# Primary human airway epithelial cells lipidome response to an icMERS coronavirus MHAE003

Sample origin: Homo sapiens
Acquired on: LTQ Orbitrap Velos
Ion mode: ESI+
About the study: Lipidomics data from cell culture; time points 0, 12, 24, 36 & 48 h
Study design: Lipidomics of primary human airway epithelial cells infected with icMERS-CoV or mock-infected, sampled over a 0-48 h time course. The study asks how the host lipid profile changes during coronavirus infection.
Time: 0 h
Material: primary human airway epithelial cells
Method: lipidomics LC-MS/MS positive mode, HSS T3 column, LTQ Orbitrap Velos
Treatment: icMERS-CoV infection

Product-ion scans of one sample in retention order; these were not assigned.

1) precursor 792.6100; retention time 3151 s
• 607.7490 Th, 100.0
• 774.9283 Th, 60.0
• 605.7363 Th, 43.1
• 606.8022 Th, 25.3
• 733.7064 Th, 21.6
• 707.8452 Th, 16.2
• 184.1465 Th, 13.7
• 522.5693 Th, 13.1
• 233.0897 Th, 13.0
• 560.6125 Th, 10.7
• 734.8071 Th, 8.4
• 647.7083 Th, 7.0
• 604.7142 Th, 6.7
• 651.7695 Th, 6.1
• 609.7154 Th, 6.0
• 573.7496 Th, 5.4
• 208.0832 Th, 4.0
• 721.7175 Th, 4.0

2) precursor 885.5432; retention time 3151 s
• 625.7590 Th, 100.0
• 283.2043 Th, 40.1
• 603.7938 Th, 18.2
• 643.7687 Th, 3.8
• 626.8597 Th, 3.0

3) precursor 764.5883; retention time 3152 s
• 184.0731 Th, 100.0
• 579.5256 Th, 14.4
• 623.5008 Th, 13.7
• 337.2717 Th, 6.0
• 93.0705 Th, 3.5
• 133.1020 Th, 3.3
• 185.0781 Th, 3.2
• 96.9769 Th, 3.1
• 578.5159 Th, 3.0

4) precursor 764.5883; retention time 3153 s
• 623.7109 Th, 100.0
• 579.7272 Th, 87.1
• 706.7643 Th, 57.8
• 577.7468 Th, 22.0
• 578.7646 Th, 17.0
• 746.8683 Th, 12.4
• 624.4692 Th, 4.3

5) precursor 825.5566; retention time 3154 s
• 487.4698 Th, 100.0
• 459.4386 Th, 93.2
• 793.8364 Th, 17.2
• 807.7981 Th, 12.4
• 559.7023 Th, 11.5
• 339.4132 Th, 6.0

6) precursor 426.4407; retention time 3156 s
• 384.8506 Th, 100.0
• 396.7240 Th, 92.5
• 394.6503 Th, 73.5
• 356.3421 Th, 53.1
• 391.9354 Th, 49.4
• 417.2844 Th, 37.9
• 382.8003 Th, 34.5
• 224.1143 Th, 30.1
• 260.3129 Th, 30.0
• 240.0425 Th, 29.3
• 128.9963 Th, 28.8
• 156.0537 Th, 27.5
• 305.7550 Th, 23.7
• 407.7717 Th, 23.1
• 327.8538 Th, 22.8
• 385.7941 Th, 22.6
• 412.7399 Th, 21.3
• 403.2781 Th, 21.0

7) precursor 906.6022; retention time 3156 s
• 888.9906 Th, 100.0
• 889.8582 Th, 27.1
• 846.9373 Th, 21.5
• 583.8203 Th, 18.4
• 604.8580 Th, 17.0
• 627.6449 Th, 15.4
• 715.0308 Th, 14.3
• 862.7876 Th, 13.3
• 287.1358 Th, 13.1
• 873.2876 Th, 12.5
• 721.7748 Th, 12.2
• 776.8092 Th, 11.5
• 609.8254 Th, 11.1
• 726.9194 Th, 10.8
• 831.1229 Th, 10.6
• 646.8580 Th, 10.1
• 877.1472 Th, 9.9
• 595.5575 Th, 9.4

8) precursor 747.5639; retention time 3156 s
• 184.0798 Th, 100.0
• 730.6730 Th, 46.7
• 689.6729 Th, 28.2
• 607.7950 Th, 10.5
• 688.6254 Th, 10.4
• 388.3574 Th, 8.7
• 565.7996 Th, 6.3
• 185.0998 Th, 4.4
• 340.4059 Th, 4.0
• 731.8105 Th, 4.0

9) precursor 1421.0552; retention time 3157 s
• 732.8085 Th, 100.0
• 688.7472 Th, 72.0
• 733.9326 Th, 39.3
• 689.8381 Th, 39.2
• 714.7619 Th, 14.7
• 702.9435 Th, 12.1
• 746.9261 Th, 12.0
• 747.9704 Th, 10.6
• 703.9733 Th, 9.8
• 718.7172 Th, 9.2
• 871.9547 Th, 8.8
• 715.8660 Th, 8.3
• 1130.2035 Th, 6.8
• 707.8804 Th, 6.3
• 759.0471 Th, 5.7
• 915.9442 Th, 5.6
• 1361.7340 Th, 5.3
• 720.8755 Th, 4.3

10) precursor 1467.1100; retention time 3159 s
• 733.8029 Th, 100.0
• 734.7688 Th, 69.6
• 732.8469 Th, 61.2
• 747.8195 Th, 15.3
• 748.8041 Th, 11.0
• 735.7484 Th, 10.1
• 746.8130 Th, 8.4
• 917.9025 Th, 5.8
• 1407.4120 Th, 5.4
• 916.8801 Th, 5.4

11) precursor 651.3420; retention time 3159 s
• 634.4633 Th, 100.0
• 295.3489 Th, 81.5
• 322.1365 Th, 43.2
• 633.7070 Th, 22.4
• 632.4991 Th, 8.4
• 595.5171 Th, 7.9
• 594.5427 Th, 6.4
• 184.1904 Th, 4.2
• 593.5723 Th, 3.3
• 635.0641 Th, 3.1

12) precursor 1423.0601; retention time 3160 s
• 690.8391 Th, 100.0
• 732.9069 Th, 71.7
• 733.8232 Th, 40.7
• 691.7436 Th, 25.4
• 716.7582 Th, 23.7
• 689.7384 Th, 21.2
• 717.9834 Th, 17.3
• 706.8157 Th, 17.2
• 746.9010 Th, 15.8
• 704.9076 Th, 14.2
• 734.8184 Th, 11.4
• 915.7716 Th, 9.4
• 747.8120 Th, 8.9
• 688.8024 Th, 8.2
• 707.9604 Th, 7.8
• 1363.5090 Th, 7.1
• 720.8068 Th, 7.0
• 1364.4369 Th, 6.7

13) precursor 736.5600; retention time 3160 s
• 184.0733 Th, 100.0
• 185.0769 Th, 45.1
• 186.0775 Th, 43.8
• 187.0810 Th, 12.4
• 124.9999 Th, 7.5

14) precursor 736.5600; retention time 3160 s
• 184.1641 Th, 100.0
• 186.1643 Th, 57.5
• 185.1535 Th, 53.0
• 187.2123 Th, 13.0
• 595.7767 Th, 5.3
• 677.7836 Th, 3.7
• 579.8307 Th, 3.5

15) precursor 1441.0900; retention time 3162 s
• 733.7678 Th, 100.0
• 707.7438 Th, 84.3
• 734.7657 Th, 64.7
• 708.7382 Th, 53.8
• 706.7800 Th, 52.2
• 732.7526 Th, 48.7
• 747.8154 Th, 15.2
• 721.7717 Th, 14.1
• 1381.3224 Th, 11.8
• 748.7981 Th, 10.4
• 722.7578 Th, 10.2
• 735.7690 Th, 10.1
• 720.7596 Th, 7.3
• 709.7720 Th, 7.3
• 746.7666 Th, 7.1
• 917.8223 Th, 5.5
• 1382.4222 Th, 5.3
• 890.8795 Th, 5.3

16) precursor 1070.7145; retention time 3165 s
• 584.7579 Th, 100.0
• 908.8353 Th, 41.8
• 746.8771 Th, 25.6
• 566.8224 Th, 14.0
• 1053.1333 Th, 6.0

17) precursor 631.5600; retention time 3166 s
• 346.3529 Th, 100.0
• 613.7623 Th, 67.6
• 345.3867 Th, 51.9
• 342.4208 Th, 50.2
• 347.3716 Th, 46.2
• 271.3406 Th, 27.5
• 178.2121 Th, 24.0
• 557.7614 Th, 18.4
• 291.3494 Th, 12.7
• 556.7341 Th, 11.5
• 309.3864 Th, 10.2
• 575.6170 Th, 9.6
• 310.3654 Th, 9.6
• 573.6366 Th, 9.1
• 174.2147 Th, 8.0
• 327.3971 Th, 8.0
• 539.7267 Th, 7.8
• 146.1223 Th, 7.3

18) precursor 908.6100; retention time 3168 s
• 603.7725 Th, 100.0
• 584.6993 Th, 75.0
• 876.7565 Th, 40.8
• 890.6802 Th, 24.8
• 324.2080 Th, 12.8
• 566.6689 Th, 12.8
• 322.1623 Th, 11.9
• 848.8871 Th, 11.7
• 732.7794 Th, 11.6
• 833.9735 Th, 11.1
• 722.7679 Th, 10.4
• 787.0046 Th, 10.1
• 891.8740 Th, 10.0
• 430.5117 Th, 9.7
• 850.9188 Th, 9.5
• 357.2625 Th, 9.0
• 365.3751 Th, 8.9
• 497.5969 Th, 8.4

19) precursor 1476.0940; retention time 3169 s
• 744.7607 Th, 100.0
• 732.7239 Th, 91.0
• 758.8082 Th, 15.0
• 746.7585 Th, 14.3
• 733.7762 Th, 7.5
• 1417.4330 Th, 5.5
• 927.8832 Th, 5.3
• 915.9216 Th, 5.3
• 743.9126 Th, 5.3
• 742.8721 Th, 3.4
• 817.8898 Th, 3.3

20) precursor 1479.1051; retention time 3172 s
• 746.7735 Th, 100.0
• 733.7970 Th, 80.1
• 745.7921 Th, 69.9
• 732.7671 Th, 56.2
• 734.7974 Th, 48.8
• 744.7407 Th, 38.5
• 747.8119 Th, 38.0
• 760.8403 Th, 15.9
• 735.8453 Th, 10.2
• 1419.4006 Th, 9.6
• 759.7713 Th, 8.5
• 748.7856 Th, 8.4
• 758.8487 Th, 8.3
• 916.0729 Th, 5.0
• 916.9462 Th, 4.4
• 918.0138 Th, 3.6
• 761.8742 Th, 3.4
• 929.1002 Th, 3.4

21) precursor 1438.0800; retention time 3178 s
• 732.7481 Th, 100.0
• 706.7885 Th, 83.8
• 915.8535 Th, 26.8
• 746.7880 Th, 16.8
• 705.8373 Th, 14.5
• 733.7642 Th, 12.1
• 916.9526 Th, 10.5
• 720.7794 Th, 9.0
• 1379.4343 Th, 5.0
• 889.8472 Th, 4.2

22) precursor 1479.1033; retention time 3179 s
• 748.7845 Th, 100.0
• 732.7722 Th, 48.2
• 749.8108 Th, 39.4
• 733.7722 Th, 33.6
• 748.0999 Th, 29.2
• 746.8701 Th, 16.2
• 734.8032 Th, 9.2
• 1422.6450 Th, 6.2
• 762.9701 Th, 5.6
• 1421.5846 Th, 5.0
• 1383.7592 Th, 4.7
• 932.0293 Th, 4.4
• 1395.8462 Th, 3.8
• 915.9419 Th, 3.8
• 1416.7240 Th, 3.7
• 916.8021 Th, 3.6
• 736.9069 Th, 3.6
• 735.8186 Th, 3.6

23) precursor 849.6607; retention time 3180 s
• 117.1386 Th, 100.0
• 184.0731 Th, 63.5
• 118.1418 Th, 13.6
• 227.2004 Th, 6.2
• 255.2318 Th, 3.3

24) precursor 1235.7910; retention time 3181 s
• 1218.2800 Th, 100.0
• 969.9226 Th, 77.2
• 1123.5632 Th, 76.7
• 782.8126 Th, 66.0
• 748.7455 Th, 50.8
• 293.0029 Th, 45.9
• 1178.3755 Th, 44.4
• 468.8260 Th, 44.0
• 733.8878 Th, 41.7
• 1177.4966 Th, 41.1
• 1108.1494 Th, 40.9
• 1228.5397 Th, 40.2
• 298.2900 Th, 32.9
• 732.6358 Th, 32.5
• 527.5450 Th, 31.1
• 547.7129 Th, 30.0
• 896.3965 Th, 29.3
• 1150.0486 Th, 28.8

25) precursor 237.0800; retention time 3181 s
• 116.9680 Th, 100.0
• 195.0359 Th, 74.2
• 134.9785 Th, 10.1
• 152.9890 Th, 3.0

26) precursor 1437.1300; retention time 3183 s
• 915.8190 Th, 100.0
• 732.7774 Th, 99.6
• 705.8180 Th, 66.4
• 746.8154 Th, 9.0
• 705.0007 Th, 5.7
• 916.7709 Th, 5.7
• 733.8119 Th, 4.9
• 719.9257 Th, 4.5

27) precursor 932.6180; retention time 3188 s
• 914.9893 Th, 100.0
• 733.8311 Th, 70.7
• 732.9302 Th, 69.5
• 874.8840 Th, 66.4
• 897.9500 Th, 51.2
• 916.0234 Th, 48.3
• 914.0524 Th, 45.9
• 923.9552 Th, 39.7
• 883.9022 Th, 37.6
• 924.7471 Th, 35.3
• 756.7396 Th, 33.1
• 879.9424 Th, 32.3
• 374.6584 Th, 30.4
• 845.1335 Th, 28.4
• 849.4048 Th, 27.7
• 873.1144 Th, 27.1
• 672.8005 Th, 26.6
• 815.0015 Th, 25.6

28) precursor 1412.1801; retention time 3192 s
• 706.8325 Th, 100.0
• 705.8364 Th, 80.2
• 889.9510 Th, 65.1
• 889.0466 Th, 35.2
• 707.7993 Th, 26.6
• 890.9323 Th, 19.5
• 720.8513 Th, 4.6
• 719.9376 Th, 3.8
• 888.3763 Th, 3.1

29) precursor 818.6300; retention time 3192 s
• 733.8234 Th, 100.0
• 633.8873 Th, 66.5
• 732.8746 Th, 38.8
• 800.9611 Th, 36.5
• 760.9015 Th, 35.7
• 759.8809 Th, 33.6
• 518.4922 Th, 24.2
• 758.8678 Th, 18.5
• 184.1403 Th, 16.8
• 632.0349 Th, 10.8
• 801.9269 Th, 10.7
• 480.6770 Th, 10.7
• 677.6616 Th, 9.6
• 564.7227 Th, 8.7
• 564.0233 Th, 8.0
• 635.8368 Th, 7.0
• 734.8263 Th, 6.8
• 619.9087 Th, 6.1

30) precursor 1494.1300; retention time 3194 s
• 760.8100 Th, 100.0
• 734.8025 Th, 94.8
• 759.8148 Th, 93.2
• 733.8040 Th, 90.3
• 761.7950 Th, 48.9
• 732.8276 Th, 42.6
• 735.7910 Th, 39.0
• 758.7871 Th, 38.6
• 774.8235 Th, 18.0
• 748.8324 Th, 16.4
• 1434.4064 Th, 13.1
• 773.8246 Th, 13.0
• 747.8212 Th, 12.2
• 775.8109 Th, 7.7
• 746.7721 Th, 7.2
• 762.8776 Th, 6.8
• 749.8110 Th, 6.3
• 944.0377 Th, 5.7

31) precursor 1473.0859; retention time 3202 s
• 716.7611 Th, 100.0
• 758.7628 Th, 81.0
• 742.7939 Th, 41.9
• 732.8101 Th, 22.2
• 759.8543 Th, 17.6
• 715.7877 Th, 16.8
• 772.8044 Th, 16.2
• 714.7542 Th, 15.0
• 730.8354 Th, 13.9
• 941.8655 Th, 9.1
• 1415.4672 Th, 7.8
• 760.7562 Th, 7.6
• 740.8402 Th, 6.9
• 915.7627 Th, 5.9
• 746.8741 Th, 5.8
• 741.9092 Th, 4.5
• 733.9188 Th, 4.3
• 1414.5067 Th, 3.9

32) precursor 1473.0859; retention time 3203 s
• 714.7019 Th, 100.0
• 758.7529 Th, 97.7
• 759.7944 Th, 42.6
• 715.7598 Th, 33.3
• 732.8665 Th, 23.0
• 740.7778 Th, 18.6
• 741.6870 Th, 16.3
• 1414.5090 Th, 13.6
• 733.8282 Th, 13.4
• 728.7835 Th, 12.1
• 729.8760 Th, 10.5
• 772.9615 Th, 10.0
• 773.8695 Th, 9.4
• 756.9102 Th, 7.1
• 746.8442 Th, 6.6
• 942.0320 Th, 6.0
• 754.8789 Th, 5.5
• 772.3586 Th, 4.0

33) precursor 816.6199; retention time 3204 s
• 631.8605 Th, 100.0
• 758.8422 Th, 58.9
• 631.0784 Th, 24.6
• 629.8616 Th, 11.0
• 763.7877 Th, 4.9
• 261.8426 Th, 4.2

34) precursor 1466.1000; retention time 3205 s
• 733.7761 Th, 100.0
• 732.7877 Th, 91.6
• 734.7557 Th, 22.9
• 747.8010 Th, 15.0
• 746.7832 Th, 14.0
• 759.8796 Th, 8.9
• 916.9830 Th, 6.1
• 706.8064 Th, 6.0
• 943.9772 Th, 5.6
• 707.8074 Th, 5.5
• 942.9525 Th, 5.0
• 758.8105 Th, 5.0
• 915.8461 Th, 4.8
• 760.8217 Th, 4.5
• 1406.4371 Th, 4.4
• 748.8037 Th, 3.5

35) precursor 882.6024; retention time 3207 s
• 308.1804 Th, 100.0
• 822.8164 Th, 74.2
• 850.8685 Th, 43.8
• 864.9945 Th, 32.9
• 504.5529 Th, 17.4
• 729.0192 Th, 15.8
• 865.9290 Th, 15.0
• 738.0309 Th, 13.9
• 627.8820 Th, 13.7
• 845.1272 Th, 12.2
• 836.7427 Th, 12.1
• 558.3149 Th, 11.4
• 481.9452 Th, 10.7
• 823.8047 Th, 10.6
• 477.5164 Th, 10.2
• 646.6646 Th, 10.2
• 283.3398 Th, 9.7
• 606.4957 Th, 9.4

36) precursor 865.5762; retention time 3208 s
• 734.8324 Th, 100.0
• 733.8333 Th, 42.4
• 732.8602 Th, 23.9
• 605.9012 Th, 5.6
• 848.0543 Th, 4.4
• 833.9341 Th, 3.5
• 735.8859 Th, 3.2

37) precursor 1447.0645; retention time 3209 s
• 184.0730 Th, 100.0
• 1268.4293 Th, 15.4
• 1297.1267 Th, 12.8
• 185.0779 Th, 10.2
• 210.1313 Th, 4.9
• 493.4832 Th, 4.6
• 169.9204 Th, 4.5
• 916.7600 Th, 4.4
• 1236.3760 Th, 4.4
• 246.0646 Th, 4.4
• 102.9043 Th, 4.3
• 369.2383 Th, 4.2
• 648.1267 Th, 4.2
• 340.6854 Th, 4.1
• 663.1578 Th, 4.0
• 263.8939 Th, 4.0
• 313.6754 Th, 4.0
• 1437.8921 Th, 3.9

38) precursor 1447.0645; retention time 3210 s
• 714.7905 Th, 100.0
• 732.8728 Th, 62.2
• 733.8196 Th, 38.1
• 715.8044 Th, 24.7
• 746.8793 Th, 17.9
• 747.8608 Th, 11.6
• 1388.5587 Th, 11.3
• 728.9059 Th, 10.4
• 1184.4836 Th, 8.7
• 690.8351 Th, 8.5
• 1387.5751 Th, 8.2
• 758.9067 Th, 7.8
• 671.7330 Th, 6.8
• 742.8613 Th, 6.8
• 916.0466 Th, 6.8
• 668.8557 Th, 6.5
• 670.9392 Th, 6.0
• 734.5767 Th, 5.4

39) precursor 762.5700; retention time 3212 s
• 184.0732 Th, 100.0
• 186.0774 Th, 37.4
• 185.0769 Th, 34.8
• 187.0810 Th, 9.6

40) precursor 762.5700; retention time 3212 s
• 577.6836 Th, 100.0
• 184.1520 Th, 32.4
• 185.1562 Th, 13.8
• 186.2015 Th, 12.3
• 578.3757 Th, 5.0
• 621.6760 Th, 3.4

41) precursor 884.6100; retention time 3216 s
• 852.9613 Th, 100.0
• 604.7337 Th, 54.2
• 824.7590 Th, 45.4
• 826.8071 Th, 42.5
• 866.8314 Th, 36.3
• 603.8180 Th, 31.3
• 699.8909 Th, 26.0
• 690.7676 Th, 25.2
• 281.2208 Th, 17.6
• 308.3213 Th, 16.9
• 835.9410 Th, 15.4
• 852.3181 Th, 14.1
• 868.0342 Th, 12.5
• 504.5491 Th, 11.3
• 760.0010 Th, 10.2
• 559.7326 Th, 10.1
• 310.2311 Th, 8.8
• 812.6433 Th, 8.1

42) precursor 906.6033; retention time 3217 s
• 629.6923 Th, 100.0
• 762.8765 Th, 52.7
• 847.1150 Th, 36.4
• 889.9041 Th, 36.1
• 593.6998 Th, 32.7
• 838.7917 Th, 24.7
• 720.3010 Th, 23.9
• 866.4576 Th, 22.9
• 789.9606 Th, 21.4
• 574.1223 Th, 19.3
• 217.0189 Th, 18.6
• 739.8770 Th, 18.3
• 807.6367 Th, 16.9
• 611.6946 Th, 16.9
• 545.4568 Th, 16.9
• 695.5034 Th, 16.4
• 778.1855 Th, 15.2
• 454.4671 Th, 15.0

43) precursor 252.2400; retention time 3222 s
• 180.2121 Th, 100.0
• 153.1904 Th, 29.5
• 138.1399 Th, 21.6
• 180.8220 Th, 12.0
• 155.1868 Th, 4.3

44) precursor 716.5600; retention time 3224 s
• 184.1043 Th, 100.0
• 575.7258 Th, 37.3
• 574.6846 Th, 14.3
• 573.6487 Th, 3.1

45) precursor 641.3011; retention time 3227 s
• 624.3450 Th, 100.0
• 267.3051 Th, 55.3
• 340.1430 Th, 22.6
• 622.7604 Th, 4.4

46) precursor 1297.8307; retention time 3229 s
• 758.8595 Th, 100.0
• 1206.8671 Th, 59.3
• 1092.7380 Th, 37.8
• 846.4631 Th, 21.7
• 732.7257 Th, 20.8
• 731.5139 Th, 19.7
• 759.8184 Th, 19.7
• 1057.7941 Th, 18.8
• 632.6140 Th, 17.2
• 538.9369 Th, 17.1
• 1280.3945 Th, 17.0
• 1091.7904 Th, 14.8
• 1234.7167 Th, 13.4
• 883.7556 Th, 13.1
• 780.8143 Th, 12.9
• 896.1895 Th, 12.6
• 1163.2031 Th, 10.8
• 487.3340 Th, 10.7

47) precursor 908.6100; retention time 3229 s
• 584.8975 Th, 100.0
• 890.9060 Th, 17.7
• 746.9298 Th, 12.8
• 890.2734 Th, 8.8
• 429.2981 Th, 8.2
• 891.8046 Th, 7.3
• 722.9095 Th, 6.6
• 714.7875 Th, 6.5
• 877.0001 Th, 6.5
• 603.7711 Th, 6.3
• 615.7693 Th, 6.1
• 575.7142 Th, 6.0
• 723.9286 Th, 5.3
• 255.2911 Th, 5.3
• 777.9594 Th, 5.2
• 848.7693 Th, 4.3
• 612.8431 Th, 3.8
• 865.7952 Th, 3.8

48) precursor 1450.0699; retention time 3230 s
• 732.8860 Th, 100.0
• 717.8433 Th, 91.8
• 915.8658 Th, 89.7
• 733.8424 Th, 73.4
• 759.9193 Th, 67.1
• 718.9102 Th, 59.4
• 916.9877 Th, 47.2
• 758.8934 Th, 41.1
• 716.8410 Th, 29.1
• 690.8613 Th, 23.1
• 760.9019 Th, 18.9
• 1391.5875 Th, 18.1
• 692.6809 Th, 16.9
• 941.9832 Th, 16.2
• 691.9391 Th, 14.8
• 731.9673 Th, 14.7
• 1390.5721 Th, 13.8
• 734.7996 Th, 10.9

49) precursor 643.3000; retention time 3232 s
• 626.3678 Th, 100.0
• 624.9356 Th, 7.9
• 342.2250 Th, 7.4
• 341.3126 Th, 5.6

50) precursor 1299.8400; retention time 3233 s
• 758.8596 Th, 100.0
• 760.9369 Th, 61.4
• 759.9950 Th, 39.8
• 1009.2059 Th, 35.0
• 1032.0018 Th, 34.3
• 309.3400 Th, 27.1
• 979.7441 Th, 26.2
• 1125.3999 Th, 21.8
• 1184.5353 Th, 21.5
• 1134.4141 Th, 19.6
• 537.6472 Th, 17.8
• 1032.9838 Th, 17.8
• 843.6624 Th, 17.3
• 638.3018 Th, 16.9
• 542.9340 Th, 16.4
• 865.5518 Th, 16.1
• 1008.0322 Th, 14.7
• 1208.7280 Th, 12.9

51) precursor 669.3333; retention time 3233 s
• 571.7667 Th, 100.0
• 652.6437 Th, 91.5
• 544.8057 Th, 87.3
• 552.8975 Th, 69.1
• 651.8165 Th, 59.2
• 650.8782 Th, 52.2
• 613.8508 Th, 47.7
• 545.7966 Th, 42.9
• 611.6292 Th, 20.4
• 605.8816 Th, 19.3
• 612.7458 Th, 18.2
• 624.6746 Th, 14.5
• 601.7736 Th, 13.7
• 569.5490 Th, 12.8
• 524.8777 Th, 11.9
• 536.8301 Th, 11.5
• 523.7825 Th, 11.3
• 610.5618 Th, 10.1

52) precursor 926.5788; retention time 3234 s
• 732.8325 Th, 100.0
• 894.9803 Th, 11.6
• 909.1318 Th, 4.8
• 809.8688 Th, 4.5

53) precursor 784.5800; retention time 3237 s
• 184.1746 Th, 100.0
• 724.7413 Th, 17.0
• 725.7618 Th, 10.6
• 185.1516 Th, 8.0
• 723.8107 Th, 4.1

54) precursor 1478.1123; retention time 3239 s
• 758.7727 Th, 100.0
• 720.7423 Th, 91.4
• 772.7864 Th, 15.5
• 734.7700 Th, 11.1
• 903.8826 Th, 7.2
• 941.8801 Th, 6.1
• 1419.4451 Th, 5.4
• 746.7339 Th, 4.5
• 759.8077 Th, 4.2
• 732.7870 Th, 3.3

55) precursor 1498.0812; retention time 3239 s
• 758.8074 Th, 100.0
• 740.8312 Th, 40.2
• 782.8876 Th, 14.1
• 780.9066 Th, 13.5
• 766.8285 Th, 13.3
• 781.9231 Th, 10.2
• 759.5793 Th, 9.4
• 784.9877 Th, 8.0
• 732.9035 Th, 6.9
• 754.8108 Th, 5.1
• 792.9957 Th, 4.9
• 1439.5690 Th, 4.9
• 941.9403 Th, 4.7
• 740.1297 Th, 4.7
• 777.9285 Th, 3.9
• 762.9132 Th, 3.9
• 924.0067 Th, 3.9
• 747.7269 Th, 3.8

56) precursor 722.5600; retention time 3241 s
• 184.1812 Th, 100.0
• 597.7448 Th, 25.3
• 185.1909 Th, 19.9
• 598.7406 Th, 15.0

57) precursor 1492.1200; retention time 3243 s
• 759.8555 Th, 100.0
• 733.8448 Th, 88.2
• 732.8405 Th, 78.1
• 758.8529 Th, 77.6
• 760.8370 Th, 26.5
• 734.8207 Th, 20.3
• 773.8859 Th, 14.1
• 747.8701 Th, 14.0
• 772.8411 Th, 12.4
• 746.8466 Th, 12.1
• 1432.5338 Th, 9.6
• 942.9338 Th, 7.7
• 916.9104 Th, 6.0
• 941.9032 Th, 4.7
• 915.9558 Th, 4.5
• 774.8971 Th, 4.2
• 1433.5704 Th, 3.6

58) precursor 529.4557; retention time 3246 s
• 511.7713 Th, 100.0
• 511.0448 Th, 73.0
• 366.4380 Th, 65.9
• 132.9790 Th, 33.0
• 512.6060 Th, 29.8
• 520.5905 Th, 29.0
• 497.5958 Th, 28.6
• 472.6662 Th, 24.4
• 413.3533 Th, 19.3
• 473.5388 Th, 16.9
• 291.0310 Th, 16.5
• 437.3345 Th, 14.9
• 467.2491 Th, 14.4
• 338.7417 Th, 13.2
• 428.6854 Th, 12.5
• 405.7274 Th, 12.3
• 461.1941 Th, 11.6
• 333.8690 Th, 11.2

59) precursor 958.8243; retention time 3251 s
• 941.0178 Th, 100.0
• 759.8523 Th, 99.0
• 758.8302 Th, 88.5
• 757.8823 Th, 71.4
• 927.0553 Th, 59.4
• 797.9380 Th, 45.4
• 899.0392 Th, 42.5
• 941.7880 Th, 41.6
• 942.9109 Th, 39.6
• 756.7581 Th, 31.0
• 900.7966 Th, 29.5
• 333.2123 Th, 28.3
• 886.9235 Th, 28.1
• 699.6765 Th, 27.5
• 616.7076 Th, 24.6
• 831.8134 Th, 22.9
• 580.6565 Th, 20.5
• 642.8875 Th, 20.4

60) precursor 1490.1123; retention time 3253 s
• 758.7914 Th, 100.0
• 732.7937 Th, 88.6
• 746.7500 Th, 13.5
• 772.8937 Th, 12.7
• 1431.4550 Th, 5.8
• 915.9199 Th, 5.5
• 941.9419 Th, 5.0
• 732.1781 Th, 3.4
• 759.8652 Th, 3.2
